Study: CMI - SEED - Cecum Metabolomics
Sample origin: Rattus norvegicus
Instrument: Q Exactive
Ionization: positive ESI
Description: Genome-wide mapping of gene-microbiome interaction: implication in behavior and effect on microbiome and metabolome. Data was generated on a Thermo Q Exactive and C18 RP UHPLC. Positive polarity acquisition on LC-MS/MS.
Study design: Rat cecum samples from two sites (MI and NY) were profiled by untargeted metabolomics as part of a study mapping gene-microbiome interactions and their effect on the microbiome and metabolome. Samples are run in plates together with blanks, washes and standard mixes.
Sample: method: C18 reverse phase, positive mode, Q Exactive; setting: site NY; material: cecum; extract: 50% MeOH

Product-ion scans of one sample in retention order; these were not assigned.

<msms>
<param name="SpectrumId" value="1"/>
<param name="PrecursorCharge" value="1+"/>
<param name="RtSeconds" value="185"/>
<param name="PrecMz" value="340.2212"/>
<mz>340.2210 253.1886 250.7202 70.0802</mz>
<abundance>100 10 5 6</abundance>
</msms>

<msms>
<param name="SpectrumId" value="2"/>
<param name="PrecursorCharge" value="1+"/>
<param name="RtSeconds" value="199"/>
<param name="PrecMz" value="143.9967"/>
<mz>122.0192 121.9662 120.0234 102.9702 97.0076 84.9598 78.9973 62.9294</mz>
<abundance>100 40 75 14 28 86 5 4</abundance>
</msms>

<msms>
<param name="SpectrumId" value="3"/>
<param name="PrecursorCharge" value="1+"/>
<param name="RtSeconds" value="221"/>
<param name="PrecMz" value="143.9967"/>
<mz>122.0191 121.9660 120.0235 102.9704 102.0128 97.0076 84.9597 78.9971 62.9293 60.9581</mz>
<abundance>100 31 71 8 7 26 62 7 7 7</abundance>
</msms>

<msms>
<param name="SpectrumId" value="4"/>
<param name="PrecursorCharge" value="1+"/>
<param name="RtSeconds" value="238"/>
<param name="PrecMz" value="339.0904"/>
<mz>311.0937 293.0827 272.1069 271.1026 90.9766 87.9771</mz>
<abundance>8 7 4 56 100 8</abundance>
</msms>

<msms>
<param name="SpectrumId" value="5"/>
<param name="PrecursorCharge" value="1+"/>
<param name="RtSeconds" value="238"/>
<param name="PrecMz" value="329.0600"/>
<mz>260.0620 258.0656 237.0455 235.0498 80.9479</mz>
<abundance>15 5 11 11 100</abundance>
</msms>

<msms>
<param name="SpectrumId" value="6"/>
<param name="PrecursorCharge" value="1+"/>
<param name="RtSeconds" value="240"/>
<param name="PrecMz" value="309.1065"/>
<mz>309.1068 235.0504 159.0390 62.0048 50.9975</mz>
<abundance>100 5 27 4 4</abundance>
</msms>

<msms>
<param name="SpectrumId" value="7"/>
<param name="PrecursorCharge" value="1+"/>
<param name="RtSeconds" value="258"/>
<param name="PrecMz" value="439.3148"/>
<mz>439.3142 292.2030 131.0703 81.0598 59.0496</mz>
<abundance>100 6 27 5 42</abundance>
</msms>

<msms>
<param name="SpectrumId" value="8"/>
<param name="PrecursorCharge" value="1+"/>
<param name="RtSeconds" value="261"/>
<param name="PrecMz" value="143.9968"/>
<mz>122.0191 121.9660 120.0235 102.9706 102.0132 97.0073 84.9597 79.0180 70.0132 62.9296 60.9582</mz>
<abundance>100 46 50 9 4 18 66 14 4 9 4</abundance>
</msms>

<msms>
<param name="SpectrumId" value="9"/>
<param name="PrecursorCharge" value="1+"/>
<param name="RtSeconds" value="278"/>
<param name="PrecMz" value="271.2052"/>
<mz>271.2083 253.1931 195.2339 159.1169 157.1013 145.1017 109.1011 101.9219 95.0857</mz>
<abundance>100 10 7 8 11 38 7 5 11</abundance>
</msms>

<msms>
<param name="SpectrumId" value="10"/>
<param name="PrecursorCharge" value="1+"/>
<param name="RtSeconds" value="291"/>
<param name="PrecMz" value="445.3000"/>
<mz>445.3033 387.0434 220.9523 153.0997 130.9324 118.0867 117.9544 75.0265 60.0731</mz>
<abundance>100 6 6 7 6 5 5 35 5</abundance>
</msms>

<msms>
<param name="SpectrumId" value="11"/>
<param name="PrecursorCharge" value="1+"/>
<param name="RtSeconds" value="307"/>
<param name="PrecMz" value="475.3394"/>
<mz>475.3391 441.3655 432.9379 325.3206 82.9450 80.9481 51.0805</mz>
<abundance>100 4 4 4 53 7 3</abundance>
</msms>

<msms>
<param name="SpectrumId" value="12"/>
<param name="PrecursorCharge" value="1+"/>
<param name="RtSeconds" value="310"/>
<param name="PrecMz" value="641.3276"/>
<mz>349.1508 338.1531 337.1492 315.1672 224.0658 224.0439 212.0658</mz>
<abundance>8 6 62 17 100 4 33</abundance>
</msms>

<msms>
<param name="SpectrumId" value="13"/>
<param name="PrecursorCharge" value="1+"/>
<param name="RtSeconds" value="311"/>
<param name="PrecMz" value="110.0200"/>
<mz>96.0092 87.0040 77.9989 67.0546</mz>
<abundance>10 100 12 10</abundance>
</msms>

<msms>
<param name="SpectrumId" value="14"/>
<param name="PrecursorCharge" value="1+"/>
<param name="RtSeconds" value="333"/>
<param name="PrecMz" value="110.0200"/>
<mz>96.0093 87.0040 77.9989</mz>
<abundance>6 100 13</abundance>
</msms>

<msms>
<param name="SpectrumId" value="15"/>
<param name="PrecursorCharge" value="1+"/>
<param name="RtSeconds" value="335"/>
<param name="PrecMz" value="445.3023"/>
<mz>445.3013 346.0782 166.8805 119.0859 96.8863 84.9366</mz>
<abundance>100 7 7 31 7 6</abundance>
</msms>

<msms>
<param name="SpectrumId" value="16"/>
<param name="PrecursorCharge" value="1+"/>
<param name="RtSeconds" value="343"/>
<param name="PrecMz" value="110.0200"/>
<mz>96.0093 87.0040 81.0698 77.9988 67.0545</mz>
<abundance>6 100 5 14 17</abundance>
</msms>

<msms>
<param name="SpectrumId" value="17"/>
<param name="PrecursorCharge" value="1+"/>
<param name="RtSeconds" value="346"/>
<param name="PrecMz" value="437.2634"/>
<mz>437.2621 382.3349 125.8959</mz>
<abundance>100 3 3</abundance>
</msms>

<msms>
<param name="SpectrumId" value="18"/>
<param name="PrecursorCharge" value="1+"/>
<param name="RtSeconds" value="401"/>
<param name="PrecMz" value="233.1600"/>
<mz>188.1444 185.0999 174.1271 151.0868 148.1108 133.9524</mz>
<abundance>35 33 79 32 100 31</abundance>
</msms>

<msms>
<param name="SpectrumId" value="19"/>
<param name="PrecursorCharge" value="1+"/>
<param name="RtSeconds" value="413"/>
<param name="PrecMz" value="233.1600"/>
<mz>174.1275 148.1118</mz>
<abundance>96 100</abundance>
</msms>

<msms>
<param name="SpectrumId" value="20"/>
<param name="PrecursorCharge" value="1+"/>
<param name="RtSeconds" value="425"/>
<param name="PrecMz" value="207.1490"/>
<mz>207.1492 190.1590 165.1136 149.0597 148.1117 143.9967 133.9743 116.9617 115.9641 102.9704 84.9597</mz>
<abundance>70 5 5 7 10 22 19 5 76 17 100</abundance>
</msms>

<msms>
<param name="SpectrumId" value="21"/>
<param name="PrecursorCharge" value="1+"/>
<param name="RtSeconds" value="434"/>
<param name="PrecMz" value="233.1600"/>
<mz>174.1280 162.9752 148.1119 148.0849</mz>
<abundance>100 25 53 26</abundance>
</msms>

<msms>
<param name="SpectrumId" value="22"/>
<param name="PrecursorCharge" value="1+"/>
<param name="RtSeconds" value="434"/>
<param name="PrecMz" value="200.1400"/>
<mz>200.1431 135.9697 117.9595 76.9331 74.0965</mz>
<abundance>100 5 31 4 21</abundance>
</msms>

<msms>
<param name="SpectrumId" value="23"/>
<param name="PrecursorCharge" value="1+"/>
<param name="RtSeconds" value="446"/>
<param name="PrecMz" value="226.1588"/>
<mz>226.1590 90.9766 57.0082</mz>
<abundance>100 46 4</abundance>
</msms>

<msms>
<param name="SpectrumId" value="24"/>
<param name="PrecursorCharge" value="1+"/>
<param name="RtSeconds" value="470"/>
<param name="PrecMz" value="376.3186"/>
<mz>376.3219 336.1708 335.1666 333.1498 232.1884 110.0428 77.9839 55.0126</mz>
<abundance>53 22 100 10 6 6 5 5</abundance>
</msms>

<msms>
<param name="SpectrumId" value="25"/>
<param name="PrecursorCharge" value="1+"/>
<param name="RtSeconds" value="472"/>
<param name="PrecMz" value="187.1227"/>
<mz>187.1228 158.1872 122.9639 88.0215 83.0857</mz>
<abundance>100 1 4 5 1</abundance>
</msms>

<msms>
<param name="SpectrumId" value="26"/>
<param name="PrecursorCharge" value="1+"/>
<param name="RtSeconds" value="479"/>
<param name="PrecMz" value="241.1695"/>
<mz>241.1699 172.1764</mz>
<abundance>100 5</abundance>
</msms>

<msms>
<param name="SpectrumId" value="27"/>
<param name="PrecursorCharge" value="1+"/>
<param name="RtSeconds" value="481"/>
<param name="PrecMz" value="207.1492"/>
<mz>207.1493 165.9914 148.1117 133.9746 115.9640 84.9598</mz>
<abundance>52 4 20 26 100 14</abundance>
</msms>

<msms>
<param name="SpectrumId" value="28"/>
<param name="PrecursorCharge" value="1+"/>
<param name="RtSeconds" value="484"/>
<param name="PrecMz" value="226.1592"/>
<mz>226.1592 143.8500 103.9033 101.8692 90.9767 70.9981</mz>
<abundance>100 4 4 4 47 4</abundance>
</msms>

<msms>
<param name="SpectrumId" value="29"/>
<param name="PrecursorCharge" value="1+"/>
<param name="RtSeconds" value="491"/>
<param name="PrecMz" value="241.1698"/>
<mz>241.1697 61.0221 52.9020</mz>
<abundance>100 3 3</abundance>
</msms>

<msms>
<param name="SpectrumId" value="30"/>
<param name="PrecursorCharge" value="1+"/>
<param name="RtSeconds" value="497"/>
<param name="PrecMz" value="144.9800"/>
<mz>121.9661 103.9555 62.9295</mz>
<abundance>100 15 19</abundance>
</msms>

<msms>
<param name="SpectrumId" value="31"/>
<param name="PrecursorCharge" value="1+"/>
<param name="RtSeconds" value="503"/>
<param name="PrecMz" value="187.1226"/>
<mz>187.1225 172.0989 145.9804 122.9642 88.0215 83.0854</mz>
<abundance>100 1 1 3 5 1</abundance>
</msms>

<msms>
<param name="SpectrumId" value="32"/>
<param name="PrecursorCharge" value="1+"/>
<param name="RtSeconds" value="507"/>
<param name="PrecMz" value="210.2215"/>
<mz>210.2216 154.8273 152.0076 151.0483 146.9611 146.1552 132.0412 128.9506 119.9570 118.9597 117.9595 77.9348 70.9584</mz>
<abundance>100 5 9 7 67 5 5 98 22 5 8 5 5</abundance>
</msms>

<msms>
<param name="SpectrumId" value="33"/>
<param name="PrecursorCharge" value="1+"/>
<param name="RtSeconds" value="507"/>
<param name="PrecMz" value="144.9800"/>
<mz>144.9822 121.9661 103.9555 62.9294</mz>
<abundance>5 100 13 16</abundance>
</msms>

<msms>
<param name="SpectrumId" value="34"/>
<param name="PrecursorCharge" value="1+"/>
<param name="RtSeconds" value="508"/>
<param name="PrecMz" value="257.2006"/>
<mz>257.2007 144.1467 88.0575 87.9773 75.0788</mz>
<abundance>100 3 3 5 5</abundance>
</msms>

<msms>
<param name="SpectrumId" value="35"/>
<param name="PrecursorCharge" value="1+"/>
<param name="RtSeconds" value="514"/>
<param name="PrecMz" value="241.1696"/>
<mz>241.1702 108.1197</mz>
<abundance>100 3</abundance>
</msms>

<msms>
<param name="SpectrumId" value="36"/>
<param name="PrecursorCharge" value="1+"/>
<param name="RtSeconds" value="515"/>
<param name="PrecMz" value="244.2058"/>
<mz>244.2076 184.8889 169.9186 165.9295 162.8349</mz>
<abundance>100 12 7 7 6</abundance>
</msms>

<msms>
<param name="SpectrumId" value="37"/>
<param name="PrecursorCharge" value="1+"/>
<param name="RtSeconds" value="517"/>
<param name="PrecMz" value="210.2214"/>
<mz>210.2214 152.0073 151.0474 146.9611 146.0218 128.9506 118.9595 109.1016</mz>
<abundance>98 6 6 51 4 100 5 5</abundance>
</msms>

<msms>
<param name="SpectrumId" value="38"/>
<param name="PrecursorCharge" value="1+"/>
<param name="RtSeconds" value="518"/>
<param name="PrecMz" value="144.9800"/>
<mz>121.9660 103.9554 62.9294</mz>
<abundance>100 14 18</abundance>
</msms>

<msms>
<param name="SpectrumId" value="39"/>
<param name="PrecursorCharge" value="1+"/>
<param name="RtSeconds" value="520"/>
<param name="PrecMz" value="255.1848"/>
<mz>255.1856 254.2838 254.1906 254.1661</mz>
<abundance>100 3 12 4</abundance>
</msms>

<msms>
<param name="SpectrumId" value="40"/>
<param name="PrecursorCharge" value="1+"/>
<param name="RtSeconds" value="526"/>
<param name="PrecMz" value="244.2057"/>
<mz>244.2080 234.0246 201.1380 181.0447 176.9520 139.8774 112.9421 73.9807</mz>
<abundance>100 6 7 5 6 5 5 6</abundance>
</msms>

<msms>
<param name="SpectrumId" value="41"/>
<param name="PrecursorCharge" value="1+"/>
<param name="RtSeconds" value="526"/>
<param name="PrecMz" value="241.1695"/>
<mz>241.1695 128.9951</mz>
<abundance>100 2</abundance>
</msms>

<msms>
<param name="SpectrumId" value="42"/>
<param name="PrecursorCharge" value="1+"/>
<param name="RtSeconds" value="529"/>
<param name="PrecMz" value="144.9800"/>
<mz>121.9660 103.9555 62.9294</mz>
<abundance>100 14 21</abundance>
</msms>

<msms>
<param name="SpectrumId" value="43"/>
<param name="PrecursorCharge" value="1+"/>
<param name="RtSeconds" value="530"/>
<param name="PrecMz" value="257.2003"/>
<mz>257.2013 198.1272 173.9892 121.0564 111.9312 87.9771</mz>
<abundance>100 3 3 2 2 3</abundance>
</msms>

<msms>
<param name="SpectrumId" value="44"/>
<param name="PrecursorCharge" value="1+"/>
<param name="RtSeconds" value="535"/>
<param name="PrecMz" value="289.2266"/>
<mz>289.2272 103.8903</mz>
<abundance>100 7</abundance>
</msms>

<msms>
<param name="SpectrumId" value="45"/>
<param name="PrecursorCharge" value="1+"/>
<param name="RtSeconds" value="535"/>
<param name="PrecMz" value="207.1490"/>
<mz>207.1490 184.0012 165.9911 162.1282 148.1116 133.9745 115.9640 106.0652</mz>
<abundance>76 8 6 5 23 29 100 5</abundance>
</msms>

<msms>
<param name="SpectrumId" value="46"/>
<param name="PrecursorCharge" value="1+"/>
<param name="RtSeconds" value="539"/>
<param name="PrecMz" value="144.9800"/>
<mz>121.9660 103.9554 62.9294</mz>
<abundance>100 15 18</abundance>
</msms>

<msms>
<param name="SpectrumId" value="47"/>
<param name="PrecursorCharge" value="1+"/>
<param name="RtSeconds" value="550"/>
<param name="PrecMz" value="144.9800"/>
<mz>121.9660 103.9555 62.9294</mz>
<abundance>100 17 21</abundance>
</msms>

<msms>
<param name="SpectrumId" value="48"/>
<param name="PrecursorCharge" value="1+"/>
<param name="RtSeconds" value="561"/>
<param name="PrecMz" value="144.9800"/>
<mz>144.9821 121.9661 103.9554 62.9294</mz>
<abundance>4 100 12 20</abundance>
</msms>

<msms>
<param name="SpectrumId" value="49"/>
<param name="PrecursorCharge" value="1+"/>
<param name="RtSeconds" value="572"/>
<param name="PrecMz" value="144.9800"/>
<mz>144.9822 121.9660 103.9554 62.9294</mz>
<abundance>4 100 13 19</abundance>
</msms>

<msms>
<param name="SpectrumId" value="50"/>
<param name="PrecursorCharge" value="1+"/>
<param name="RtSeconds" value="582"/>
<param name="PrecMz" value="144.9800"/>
<mz>121.9660 120.9647 103.9554 62.9294</mz>
<abundance>100 4 15 21</abundance>
</msms>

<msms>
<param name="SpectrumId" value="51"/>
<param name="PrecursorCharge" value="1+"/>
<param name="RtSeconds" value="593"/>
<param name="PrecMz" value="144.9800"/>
<mz>144.9821 121.9660 103.9554 62.9294</mz>
<abundance>4 100 15 20</abundance>
</msms>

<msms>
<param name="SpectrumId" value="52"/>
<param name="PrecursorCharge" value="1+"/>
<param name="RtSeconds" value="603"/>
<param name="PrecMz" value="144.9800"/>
<mz>121.9660 103.9554 62.9294</mz>
<abundance>100 14 20</abundance>
</msms>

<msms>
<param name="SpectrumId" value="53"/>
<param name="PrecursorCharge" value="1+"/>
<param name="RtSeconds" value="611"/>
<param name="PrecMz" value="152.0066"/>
<mz>108.5174 100.5101 99.5122 97.0095 88.0044</mz>
<abundance>9 9 100 24 44</abundance>
</msms>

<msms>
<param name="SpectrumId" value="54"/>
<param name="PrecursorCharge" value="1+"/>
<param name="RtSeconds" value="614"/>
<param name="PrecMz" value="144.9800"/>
<mz>121.9660 103.9555 62.9294</mz>
<abundance>100 13 18</abundance>
</msms>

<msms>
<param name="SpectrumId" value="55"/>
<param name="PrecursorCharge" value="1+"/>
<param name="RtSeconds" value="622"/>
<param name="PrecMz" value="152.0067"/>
<mz>111.9600 97.0096 88.0043 68.0496 59.9729</mz>
<abundance>9 49 100 8 6</abundance>
</msms>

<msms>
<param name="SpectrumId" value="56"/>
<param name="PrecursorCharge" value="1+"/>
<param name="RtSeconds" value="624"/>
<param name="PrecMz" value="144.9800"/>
<mz>121.9660 103.9554 62.9293</mz>
<abundance>100 16 22</abundance>
</msms>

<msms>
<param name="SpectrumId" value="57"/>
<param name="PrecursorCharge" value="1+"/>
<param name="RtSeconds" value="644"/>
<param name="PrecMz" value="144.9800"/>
<mz>121.9660 103.9557 62.9293</mz>
<abundance>100 14 18</abundance>
</msms>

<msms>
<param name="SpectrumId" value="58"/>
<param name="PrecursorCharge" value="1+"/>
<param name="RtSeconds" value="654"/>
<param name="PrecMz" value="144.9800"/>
<mz>121.9660 103.9556 62.9294</mz>
<abundance>100 14 26</abundance>
</msms>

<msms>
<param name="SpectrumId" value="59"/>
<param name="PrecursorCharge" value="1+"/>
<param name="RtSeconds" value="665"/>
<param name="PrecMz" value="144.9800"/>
<mz>121.9661 103.9559 62.9294</mz>
<abundance>100 14 21</abundance>
</msms>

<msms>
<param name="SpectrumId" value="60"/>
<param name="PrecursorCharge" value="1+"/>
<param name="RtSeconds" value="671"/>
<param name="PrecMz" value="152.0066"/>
<mz>138.9798 133.9750 115.9646 97.0526 97.0096 89.0022 88.0043</mz>
<abundance>7 12 11 7 36 8 100</abundance>
</msms>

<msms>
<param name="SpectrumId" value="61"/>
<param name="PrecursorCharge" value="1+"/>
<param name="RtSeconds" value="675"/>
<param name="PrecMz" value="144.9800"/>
<mz>121.9660 103.9558 62.9294</mz>
<abundance>100 12 20</abundance>
</msms>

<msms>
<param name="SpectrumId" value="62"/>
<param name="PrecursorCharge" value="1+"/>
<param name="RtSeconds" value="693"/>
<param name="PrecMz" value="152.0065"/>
<mz>115.9642 100.0140 97.0096 88.0043</mz>
<abundance>12 18 24 100</abundance>
</msms>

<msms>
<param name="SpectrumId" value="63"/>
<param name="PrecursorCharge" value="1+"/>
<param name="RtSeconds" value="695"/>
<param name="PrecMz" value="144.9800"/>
<mz>121.9660 103.9554 62.9294</mz>
<abundance>100 11 18</abundance>
</msms>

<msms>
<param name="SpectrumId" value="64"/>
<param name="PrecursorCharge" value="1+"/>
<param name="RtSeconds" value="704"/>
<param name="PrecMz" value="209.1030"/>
<mz>209.1055 192.1132 192.0763 191.0939 168.0764 167.0919 166.0970 151.0867 151.0488 150.1021 150.0657 149.1072 149.0814 149.0710 148.0869 135.9699 125.0820 125.0707 121.0764 117.9596 110.0597 109.0762</mz>
<abundance>55 25 7 7 72 83 52 6 14 51 100 6 7 32 7 9 34 24 7 66 10 7</abundance>
</msms>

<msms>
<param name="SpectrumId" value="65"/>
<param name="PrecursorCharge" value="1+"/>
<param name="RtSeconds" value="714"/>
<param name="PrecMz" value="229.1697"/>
<mz>229.1695 200.1301 189.1133 160.9648 148.0869 121.1577 84.9597</mz>
<abundance>100 2 2 2 1 2 2</abundance>
</msms>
